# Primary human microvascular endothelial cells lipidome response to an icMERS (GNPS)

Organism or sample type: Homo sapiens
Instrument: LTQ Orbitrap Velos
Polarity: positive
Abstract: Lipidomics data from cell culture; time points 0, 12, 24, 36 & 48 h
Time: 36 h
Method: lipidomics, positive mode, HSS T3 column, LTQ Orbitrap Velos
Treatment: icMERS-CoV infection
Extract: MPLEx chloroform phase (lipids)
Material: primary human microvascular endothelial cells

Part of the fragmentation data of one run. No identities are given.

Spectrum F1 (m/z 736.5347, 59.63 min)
m/z|intensité
184.0843|60
185.1373|11
227.2417|10
228.2023|8
266.3324|16
283.2890|24
311.3741|10
312.3877|7
465.4512|6
491.3475|4
551.5176|11
595.6364|6
607.5632|7
663.5795|100
701.6968|9
718.5510|5
719.6943|8

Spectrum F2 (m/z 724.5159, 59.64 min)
m/z|intensité
311.3044|100
361.3638|25
364.2604|71
663.4026|20
664.5412|20
665.5018|63
667.5151|9
668.6235|8
681.5950|9
706.5576|21

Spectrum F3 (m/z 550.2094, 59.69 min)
m/z|intensité
221.0929|33
237.2589|4
239.1677|5
264.3008|18
265.3134|22
295.0825|18
313.3131|11
369.1198|32
443.0646|20
517.2241|4
531.5574|41
533.0724|100

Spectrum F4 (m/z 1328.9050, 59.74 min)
m/z|intensité
439.2278|5
440.2252|7
495.3734|15
496.3113|28
497.2237|17
551.4421|14
552.3613|22
553.3886|24
554.3404|6
607.4736|20
608.4243|37
609.4561|24
610.5291|7
663.4816|40
664.4914|100
665.5042|92
666.5315|28

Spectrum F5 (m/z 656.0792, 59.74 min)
m/z|intensité
91.0531|50
92.0232|30
95.0849|100
97.1008|41
109.1006|55
115.9880|34
145.1009|38
168.2062|30
203.1809|48
208.9097|28
223.8854|31
265.1373|31
293.0740|30
343.6613|32
365.7846|32
395.4678|36
424.1245|37
457.9706|36
468.3871|36
488.6856|33
510.9619|35
542.9311|36
552.4152|34
576.8386|29
637.6306|72

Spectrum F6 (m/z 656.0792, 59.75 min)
m/z|intensité
145.1396|6
185.1344|7
187.1842|6
201.1578|13
204.1461|6
262.3000|10
297.3344|24
307.2825|6
315.3761|7
341.3402|21
353.4363|6
367.4378|11
371.3965|23
453.4699|7
511.5788|7
567.8588|12
581.6213|13
582.6061|7
595.2337|8
596.0261|6
599.5879|28
600.6047|21
619.6235|7
620.7560|7
627.5769|10
637.6982|100
638.6863|42
639.6088|16

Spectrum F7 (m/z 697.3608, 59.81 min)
m/z|intensité
305.3607|16
323.3543|100
340.0539|29
678.6421|6
680.2729|81

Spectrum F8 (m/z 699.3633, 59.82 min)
m/z|intensité
305.2983|18
323.3417|75
325.3399|38
339.9939|13
341.1854|13
342.0773|14
680.3006|6
681.6146|23
682.4320|100

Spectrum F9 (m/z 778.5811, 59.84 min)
m/z|intensité
387.3318|32
392.3405|100
418.3424|5
637.6881|5
760.7108|17

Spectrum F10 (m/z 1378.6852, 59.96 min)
m/z|intensité
475.2192|35
702.4406|74
770.6140|22
771.7357|36
811.3158|49
812.6206|16
813.8066|14
1014.7985|53
1099.0099|22
1174.9746|69
1176.9596|85
1294.2328|43
1329.0696|42
1356.9650|20
1361.0745|100

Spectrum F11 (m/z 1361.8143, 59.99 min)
m/z|intensité
731.3128|11
776.7208|7
994.6786|16
995.8138|85
996.8400|100
997.8424|40
1157.1855|13
1158.0870|60
1158.9020|37
1159.9860|38
1302.9336|9
1325.2963|6
1343.7006|18

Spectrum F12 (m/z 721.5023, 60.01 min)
m/z|intensité
184.1146|100
185.0120|7
327.3260|4
559.2864|5
580.6522|12
704.7281|8

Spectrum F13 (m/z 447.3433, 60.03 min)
m/z|intensité
99.1214|19
141.1190|81
149.0413|4
289.1281|100
307.1808|30

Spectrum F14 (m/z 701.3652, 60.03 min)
m/z|intensité
306.3060|6
323.2964|15
324.3964|29
325.3585|45
326.3062|9
342.0215|20
343.0047|12
627.7106|6
641.6777|10
645.6058|5
665.8959|5
683.1458|18
684.2079|100

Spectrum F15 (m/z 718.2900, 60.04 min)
m/z|intensité
183.9892|70
364.3656|6
365.2129|6
378.3667|13
379.2749|16
380.2868|6
392.3383|5
393.4028|4
577.5674|100
699.7108|19
700.7354|28
701.5898|4

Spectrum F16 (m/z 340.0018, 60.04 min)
m/z|intensité
91.0080|2
104.0159|2
105.0236|2
121.0185|3
124.0222|2
130.9909|27
168.9876|2
196.9824|8
216.9885|2
218.9841|5
230.0201|2
263.0104|2
276.0417|34
340.0034|100

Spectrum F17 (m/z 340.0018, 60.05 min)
m/z|intensité
104.0875|19
131.0661|10
196.9488|9
218.9306|20
263.0572|28
266.2968|8
276.0707|100
322.3329|7

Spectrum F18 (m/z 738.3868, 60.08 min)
m/z|intensité
227.2609|8
243.1945|7
266.3282|32
294.3427|10
311.3325|77
367.3969|10
377.7510|13
378.4099|43
387.1613|7
482.4302|39
492.6918|10
506.4568|15
535.5804|8
577.5656|8
599.7509|8
631.0805|9
650.7199|8
663.5646|18
664.5855|11
665.4583|21
675.6816|9
682.7164|14
695.5122|100
703.7077|13
709.9997|10
719.8896|24
720.7133|58
721.7526|20

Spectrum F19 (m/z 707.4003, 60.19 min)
m/z|intensité
184.0466|11
322.0191|86
333.3427|19
351.3676|78
688.9515|9
690.3458|100

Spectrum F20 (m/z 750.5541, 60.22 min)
m/z|intensité
184.1218|33
337.2035|6
340.1760|5
361.4137|30
364.4124|36
387.4402|31
390.4402|49
394.4551|6
411.4013|7
470.3961|6
474.7140|6
505.5616|8
510.4438|8
551.5947|6
565.6273|9
591.7172|11
607.5237|9
610.0977|9
625.4693|7
648.5873|7
663.5533|100
689.5707|7
690.8740|6
693.7453|12
706.6627|7
707.7581|17
715.7638|5
732.6909|16

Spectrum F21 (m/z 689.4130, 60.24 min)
m/z|intensité
577.5314|9
632.2385|6
633.5123|100
670.8640|4
671.6972|17

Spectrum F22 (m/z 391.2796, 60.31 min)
m/z|intensité
71.0991|13
109.0891|4
113.1215|31
121.0954|4
149.0286|100
167.0447|21
261.0464|18
279.1523|98
293.3635|6
294.3146|5
317.2954|5
373.3685|10

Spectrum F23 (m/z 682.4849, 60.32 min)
m/z|intensité
283.2619|34
297.2774|59
311.2929|100
312.2965|11
313.2995|6
376.2575|13

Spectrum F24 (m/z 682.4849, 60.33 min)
m/z|intensité
283.2818|27
297.2685|66
311.2678|100
312.2537|14
313.3207|6
341.3572|5
342.3875|4
376.2470|11
395.3857|7
396.4479|8
570.4586|5
598.6262|5
626.5969|4
646.6984|6
647.6799|5
664.0880|5
664.7257|26
665.6709|12
673.5641|8

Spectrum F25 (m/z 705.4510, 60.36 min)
m/z|intensité
157.0494|16
161.7979|15
175.9227|15
184.0728|100
265.1186|19
272.1064|16
283.8788|17
358.4439|18
612.8932|15
629.7672|18
640.1755|16
667.8864|16
705.4467|32

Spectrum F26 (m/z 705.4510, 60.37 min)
m/z|intensité
184.0730|39
349.3696|6
364.2547|5
367.2263|5
392.4175|27
393.2480|21
477.4006|8
563.5493|4
564.6934|30
573.5890|7
577.5987|6
629.7979|5
644.9684|7
645.7313|8
647.7407|9
649.4984|23
650.5949|4
659.7416|5
662.9131|6
669.7712|14
686.9297|22
687.7437|100
688.5753|13

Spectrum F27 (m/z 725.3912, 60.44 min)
m/z|intensité
352.3347|6
362.3273|9
363.4122|35
364.3296|100
365.3196|14
390.2270|7
424.4941|5
585.6196|13
601.6852|9
602.7670|6
613.6020|6
627.6285|17
628.7636|15
637.6626|8
652.7999|5
665.2813|6
666.7401|10
667.7205|15
669.5336|58
670.6348|37
679.6485|6
681.6050|7
683.7474|14
691.6342|6
707.7576|50
708.7203|83
709.6939|31
717.7086|6

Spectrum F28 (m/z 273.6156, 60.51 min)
m/z|intensité
98.9960|31
117.8417|40
120.1326|37
123.9102|38
161.1306|38
255.2861|100
256.1475|36

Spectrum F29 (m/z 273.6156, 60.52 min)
m/z|intensité
203.2344|7
217.2290|8
229.1795|7
239.1197|7
256.1618|19
257.1947|100

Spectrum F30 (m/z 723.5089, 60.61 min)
m/z|intensité
184.1552|7
340.1045|10
349.3778|5
371.1163|25
372.1090|12
373.0374|22
552.2913|4
599.6127|5
663.5894|8
664.6400|29
667.6647|16
678.5317|8
704.8819|7
706.3317|100

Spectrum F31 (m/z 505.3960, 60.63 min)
m/z|intensité
123.0982|9
165.1997|6
239.3011|4
249.2932|4
281.3195|6
295.2660|6
337.4026|7
351.3885|6
365.4423|7
379.3843|5
469.5297|13
486.9413|10
487.5718|100

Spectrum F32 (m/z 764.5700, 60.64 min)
m/z|intensité
102.1271|97
184.0726|100
185.0760|27
186.0771|9

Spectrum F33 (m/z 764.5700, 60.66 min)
m/z|intensité
184.0573|42
185.1679|14
579.6183|100
663.5663|5
721.6818|7
746.5677|8

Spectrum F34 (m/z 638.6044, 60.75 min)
m/z|intensité
283.2622|99
311.2932|100
638.6014|89

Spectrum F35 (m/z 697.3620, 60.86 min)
m/z|intensité
305.3277|20
323.3181|100
340.0305|27
679.1102|6
680.2971|96

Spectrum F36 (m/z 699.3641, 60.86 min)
m/z|intensité
307.3196|5
323.3512|77
340.0914|14
340.9809|10
342.0863|14
425.4496|12
426.3755|17
440.4802|4
453.4579|7
454.4899|11
475.4389|6
524.5772|14
552.5525|15
568.6512|10
641.5653|4
643.4478|5
658.0826|6
680.6276|9
681.6686|67
682.3649|100

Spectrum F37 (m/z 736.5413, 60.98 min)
m/z|intensité
184.0727|100
185.0763|23
186.0771|10
266.2830|5
294.3141|85

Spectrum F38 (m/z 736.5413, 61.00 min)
m/z|intensité
184.0762|33
185.1762|10
186.0858|5
294.3118|57
307.3661|5
437.3099|9
439.4374|8
465.4288|18
551.6031|15
575.6474|10
612.7939|5
638.6352|4
663.5439|100
676.7288|11
677.6562|5
700.9417|4
701.6500|11
717.8059|4
718.7880|17
719.7637|31

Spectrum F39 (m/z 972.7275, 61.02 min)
m/z|intensité
612.6486|7
630.7515|55
648.6592|4
841.7664|20
910.0524|4
914.8824|6
954.7954|100
955.6366|7

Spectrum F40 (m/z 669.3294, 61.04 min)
m/z|intensité
283.3027|88
284.2908|22
295.2674|29
311.3003|100
312.3147|21
339.8845|14
611.6351|4
612.5268|16
613.5737|26
650.7099|19
651.6932|35
652.4973|45

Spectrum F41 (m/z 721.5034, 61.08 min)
m/z|intensité
184.0520|100
185.0594|13
187.1708|5
371.0819|18
438.3920|6
497.5021|6
580.3404|17
604.6428|7
626.5452|7
633.9459|4
634.8463|6
647.8232|6
661.8966|4
663.5253|8
665.6896|8
675.7201|12
676.7422|20
687.6251|5
703.8879|12
704.8890|21

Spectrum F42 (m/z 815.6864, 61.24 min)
m/z|intensité
184.0590|100
185.0549|26
186.0570|9
797.6996|29

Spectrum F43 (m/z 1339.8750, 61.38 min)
m/z|intensité
566.7512|10
607.6430|8
609.7887|9
610.8310|20
632.6475|46
673.7356|8
690.1935|16
738.7690|11
739.8203|12
768.4095|14
774.8794|60
788.8269|14
803.0762|26
812.1658|11
838.4949|8
956.9233|31
971.7067|11
1013.1185|11
1081.2039|9
1118.9886|100
1137.0055|71
1178.0626|41
1210.1031|15
1213.3773|31
1258.2942|14
1294.0403|13
1320.8876|7
1322.0833|42

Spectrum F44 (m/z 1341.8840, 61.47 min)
m/z|intensité
343.2296|9
444.5247|9
474.7642|11
521.3831|9
594.7824|11
628.9208|9
686.4562|11
746.5836|16
748.9510|41
758.7657|9
774.7324|47
775.6757|25
840.7093|10
849.6904|14
874.7975|55
923.6785|11
931.6624|9
956.8195|27
958.5629|14
972.7515|9
973.5849|12
976.0306|22
1051.8483|9
1093.3407|9
1120.8424|26
1138.8188|19
1282.2939|23
1323.8943|100

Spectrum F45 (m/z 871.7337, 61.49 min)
m/z|intensité
685.7617|7
686.7230|64
688.7361|9
811.9489|16
812.7460|80
813.7531|100
853.9600|23
854.8541|5

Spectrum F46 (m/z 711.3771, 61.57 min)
m/z|intensité
319.3264|28
337.3248|100
339.9918|28
565.7109|5
655.5417|5
692.8939|7
694.2651|90

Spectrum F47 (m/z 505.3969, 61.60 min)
m/z|intensité
109.1495|6
113.1346|4
123.0636|10
125.1305|8
127.1706|5
137.1640|7
151.1343|9
153.1890|4
193.2375|8
235.2745|6
281.2526|4
421.4886|5
445.3154|4
469.6624|6
487.5227|100

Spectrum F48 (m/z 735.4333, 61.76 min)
m/z|intensité
184.0245|14
322.0516|28
361.3813|33
379.4026|100
717.3854|6
718.3895|57

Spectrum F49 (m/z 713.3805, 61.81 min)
m/z|intensité
294.3117|10
337.3394|78
340.0873|11
341.0718|9
342.1481|23
411.3198|5
412.3710|7
439.4448|30
440.3743|42
453.3702|15
454.3924|28
467.3542|15
468.4406|35
475.3718|12
494.5339|5
524.5773|17
537.5789|5
538.5894|10
566.6524|11
568.7554|9
587.3589|6
596.7148|5
657.5377|4
676.7083|18
677.9173|16
694.7552|11
695.6667|67
696.3926|100

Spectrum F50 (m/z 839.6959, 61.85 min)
m/z|intensité
184.0481|100
470.5752|21
654.6534|17
656.7654|5
779.7009|10
780.6773|36
821.8131|30

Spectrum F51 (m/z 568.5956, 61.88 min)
m/z|intensité
97.1006|5
267.2675|16
268.2710|17
296.3303|11
300.3251|100
312.3251|8
550.5899|6
568.5997|84
